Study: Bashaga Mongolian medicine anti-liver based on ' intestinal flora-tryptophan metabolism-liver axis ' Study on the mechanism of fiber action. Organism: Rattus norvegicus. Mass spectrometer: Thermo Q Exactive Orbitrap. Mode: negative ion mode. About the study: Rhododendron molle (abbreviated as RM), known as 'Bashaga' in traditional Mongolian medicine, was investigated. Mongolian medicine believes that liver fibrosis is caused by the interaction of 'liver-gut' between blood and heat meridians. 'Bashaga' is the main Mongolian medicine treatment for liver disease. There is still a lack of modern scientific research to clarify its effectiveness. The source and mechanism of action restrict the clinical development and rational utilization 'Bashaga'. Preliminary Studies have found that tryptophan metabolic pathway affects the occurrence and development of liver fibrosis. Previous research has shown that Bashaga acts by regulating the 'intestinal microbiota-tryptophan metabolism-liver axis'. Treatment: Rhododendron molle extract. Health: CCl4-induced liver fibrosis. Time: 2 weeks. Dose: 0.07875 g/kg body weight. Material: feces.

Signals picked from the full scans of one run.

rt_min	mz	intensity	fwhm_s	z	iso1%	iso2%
5.64	455.280	2.0e5	13	-	-	-
5.64	841.618	1.9e5	9	-	-	-
5.64	353.200	1.9e5	8	-	-	-
5.64	557.369	1.9e5	8	-	-	-
5.64	450.331	1.9e5	19	-	-	-
5.64	572.343	1.8e5	19	-	-	-
5.64	521.312	1.8e5	11	-	-	-
5.64	429.259	1.8e5	6	-	-	-
5.64	555.353	1.7e5	26	-	-	-
5.64	865.619	1.6e5	19	1	60	-
5.64	103.332	1.6e5	8	-	-	-
5.64	465.305	9.9e4	17	-	-	-
5.64	524.275	9.3e4	15	-	-	-
5.64	377.269	9.2e4	15	-	-	-
5.64	407.244	8.2e4	26	-	-	-
5.64	968.479	8.0e4	13	-	-	-
5.64	537.380	8.0e4	19	-	-	-
5.64	227.128	7.0e4	15	-	-	-
5.64	653.426	6.4e4	34	-	-	-
5.68	527.187	5.0e5	11	1	30	60
5.68	325.184	4.1e5	47	1	19	-
5.68	505.265	3.9e5	13	-	-	-
5.68	160.024	3.7e5	6	-	-	-
5.68	112.984	3.5e5	34	-	-	-
5.68	527.259	3.5e5	8	-	-	-
5.68	554.204	3.3e5	19	-	-	-
5.68	423.185	3.2e5	8	-	-	-
5.68	535.274	3.2e5	11	-	-	-
5.68	531.296	3.1e5	11	-	-	-
5.68	469.296	2.9e5	15	1	32	-
5.68	383.242	2.7e5	11	-	-	-
5.68	121.028	2.6e5	13	-	-	-
5.68	873.546	2.5e5	8	-	-	-
5.68	578.219	2.1e5	17	1	28	-
5.68	511.272	2.1e5	13	-	-	-
5.68	535.220	2.1e5	13	-	-	-
5.68	280.124	1.9e5	34	-	-	-
5.68	457.281	1.8e5	11	-	-	-
5.68	547.206	1.7e5	13	-	-	-
5.68	517.158	1.5e5	19	-	-	-
5.68	437.536	1.5e5	8	-	-	-
5.68	417.195	1.4e5	13	-	-	-
5.68	655.442	1.3e5	43	-	-	-
5.68	103.334	1.2e5	8	-	-	-
5.68	527.304	9.2e4	32	-	-	-
5.68	407.258	6.6e4	15	-	-	-
5.68	328.052	6.0e4	34	-	-	-
5.68	504.305	5.9e4	21	-	-	-
5.68	535.180	5.8e4	13	-	-	-
5.68	551.322	5.2e4	15	-	-	-
5.71	497.349	5.1e5	13	1	47	-
5.71	135.970	3.9e5	26	-	-	-
5.71	523.309	2.9e5	19	-	-	-
5.71	799.571	2.7e5	6	-	-	-
5.71	580.197	2.3e5	23	-	-	-
5.71	605.203	1.7e5	26	-	-	-
5.71	481.316	1.6e5	11	-	-	-
5.71	317.176	1.6e5	8	-	-	-
5.71	544.250	1.4e5	13	-	-	-
5.71	549.289	1.4e5	8	-	-	-
5.71	525.152	1.2e5	17	-	-	-
5.71	551.245	1.0e5	15	-	-	-
5.71	397.259	1.0e5	17	-	-	-
5.71	556.206	5.9e4	15	-	-	-
5.71	568.348	4.7e4	19	-	-	-
5.75	448.306	4.0e5	9	-	-	-
5.75	462.321	3.0e5	9	-	-	-
5.75	505.354	2.9e5	17	1	34	-
5.75	491.301	2.8e5	13	-	-	-
5.75	449.292	2.2e5	8	-	-	-
5.75	269.176	1.7e5	6	-	-	-
5.75	471.276	1.2e5	23	-	-	-
5.75	119.946	8.8e4	51	-	-	-
5.78	622.266	2.1e5	9	-	-	-
5.78	534.307	1.6e5	9	-	-	-
5.78	556.288	1.4e5	11	-	-	-
5.78	605.276	1.1e5	9	-	-	-
5.78	304.914	8.2e4	26	-	-	-
5.82	680.328	4.1e5	9	1	42	-
5.82	633.302	3.0e5	9	-	-	-
5.82	591.318	2.7e5	11	-	-	-
5.82	586.300	2.6e5	6	-	-	-
5.82	459.179	2.1e5	9	-	-	-
5.82	731.495	1.7e5	9	1	47	-
5.82	695.274	1.5e5	9	-	-	-
5.82	558.365	1.4e5	28	-	-	-
5.82	355.249	1.4e5	13	-	-	-
5.82	535.238	8.3e4	9	-	-	-
5.82	451.306	8.2e4	13	-	-	-
5.82	723.435	7.6e4	13	-	-	-
5.85	504.369	4.8e5	11	-	-	-
5.85	549.252	3.6e5	11	1	32	-
5.85	483.274	3.3e5	28	-	-	-
5.85	403.249	2.9e5	11	1	32	-
5.85	863.602	2.7e5	11	1	48	-
5.85	201.847	2.6e5	86	-	-	-
5.85	407.211	2.2e5	11	-	-	-
5.85	427.262	2.2e5	6	-	-	-
5.85	633.400	1.6e5	9	-	-	-
5.85	649.269	1.5e5	9	-	-	-
5.85	399.184	1.3e5	9	-	-	-
5.85	520.336	1.3e5	30	-	-	-
5.85	597.184	8.1e4	9	-	-	-
5.85	175.958	7.3e4	49	-	-	-
5.85	201.149	6.6e4	13	-	-	-
5.85	161.841	5.1e4	13	-	-	-
5.85	207.930	3.7e4	24	-	-	-
5.89	538.353	4.8e5	6	1	47	-
5.89	351.212	2.7e5	9	-	-	-
5.89	287.223	2.7e5	9	-	-	-
5.89	495.369	1.2e5	15	-	-	-
5.89	375.194	1.2e5	9	-	-	-
5.89	585.400	1.1e5	30	-	-	-
5.89	198.852	1.0e5	17	-	-	-
5.89	487.174	1.0e5	9	-	-	-
5.89	617.240	1.0e5	13	-	-	-
5.89	601.269	8.9e4	9	-	-	-
5.89	393.229	5.5e4	17	-	-	-
5.89	474.294	4.6e4	19	-	-	-
5.93	494.396	1.5e5	8	-	-	-
5.93	377.233	1.4e5	21	-	-	-
5.93	511.387	1.3e5	9	-	-	-
5.93	309.207	1.2e5	21	-	-	-
5.93	507.369	1.2e5	13	-	-	-
5.93	451.216	7.3e4	13	-	-	-
5.93	458.300	7.2e4	8	-	-	-
5.93	494.320	6.1e4	17	-	-	-
5.96	519.278	5.4e5	11	1	35	-
5.96	567.295	5.3e5	11	1	30	-
5.96	447.228	3.9e5	8	-	-	-
5.96	584.284	2.7e5	8	-	-	-
5.96	365.233	2.7e5	8	-	-	-
5.96	550.111	2.6e5	21	1	37	76
5.96	307.191	2.4e5	8	-	-	-
5.96	862.591	1.5e5	11	-	-	-
5.96	512.370	1.5e5	6	-	-	-
5.96	861.587	1.5e5	13	-	-	-
5.96	510.325	1.5e5	8	-	-	-
5.96	477.358	1.4e5	15	1	29	-
5.96	483.292	1.3e5	19	-	-	-
5.96	525.133	1.3e5	15	-	-	-
5.96	161.875	1.3e5	82	-	-	-
5.96	657.458	1.2e5	17	-	-	-
5.96	891.592	1.1e5	8	-	-	-
5.96	335.223	9.9e4	8	-	-	-
5.96	511.309	9.2e4	26	-	-	-
5.96	466.300	8.7e4	15	-	-	-
5.96	353.233	7.5e4	21	-	-	-
5.96	449.254	4.5e4	11	-	-	-
5.96	441.286	4.2e4	17	-	-	-
6.00	542.161	3.8e5	8	1	32	31
6.00	463.343	3.5e5	32	1	39	-
6.00	569.180	3.1e5	8	-	-	-
6.00	554.348	2.8e5	11	-	-	-
6.00	552.188	2.6e5	8	-	-	-
6.00	513.344	2.4e5	11	-	-	-
6.00	603.187	2.4e5	8	-	-	-
6.00	279.160	2.3e5	6	-	-	-
6.00	525.244	2.2e5	8	-	-	-
6.00	473.231	2.2e5	11	-	-	-
6.00	875.603	2.2e5	9	-	-	-
6.00	876.607	2.0e5	6	-	-	-
6.00	515.142	1.7e5	13	-	-	-
6.00	525.171	1.6e5	8	-	-	-
6.00	578.182	1.6e5	11	-	-	-
6.00	503.250	1.5e5	17	-	-	-
6.00	153.899	1.5e5	11	-	-	-
6.00	361.163	1.5e5	8	-	-	-
6.00	511.273	1.2e5	11	-	-	-
6.00	541.315	1.2e5	8	-	-	-
6.00	879.471	1.2e5	8	-	-	-
6.00	542.235	1.1e5	8	-	-	-
6.00	576.203	1.1e5	17	-	-	-
6.00	406.268	9.9e4	17	-	-	-
6.00	536.219	8.9e4	28	-	-	-
6.00	527.131	7.2e4	15	-	-	-
6.00	541.283	6.6e4	19	-	-	-
6.00	517.139	3.7e4	15	-	-	-
6.00	553.339	3.4e4	19	-	-	-
6.03	450.330	3.2e5	23	-	-	-
6.03	488.347	2.4e5	11	-	-	-
6.03	531.332	1.4e5	13	-	-	-
6.03	386.291	9.6e4	17	-	-	-
6.03	507.278	8.9e4	15	-	-	-
6.03	512.323	5.7e4	26	-	-	-
6.03	301.130	5.5e4	19	-	-	-
6.03	349.202	5.4e4	24	-	-	-
6.07	379.216	3.8e5	11	-	-	-
6.07	381.226	3.0e5	7	-	-	-
6.07	251.201	6.2e4	11	-	-	-
6.07	521.258	6.0e4	13	-	-	-
6.07	447.275	4.3e4	17	-	-	-
6.10	570.305	2.5e5	13	-	-	-
6.10	638.218	1.8e5	11	-	-	-
6.10	393.195	1.7e5	11	-	-	-
6.10	432.308	1.5e5	9	-	-	-
6.10	448.315	8.6e4	30	-	-	-
6.10	533.311	8.0e4	19	-	-	-
6.10	202.941	4.2e4	26	-	-	-
6.14	363.254	3.8e5	9	-	-	-
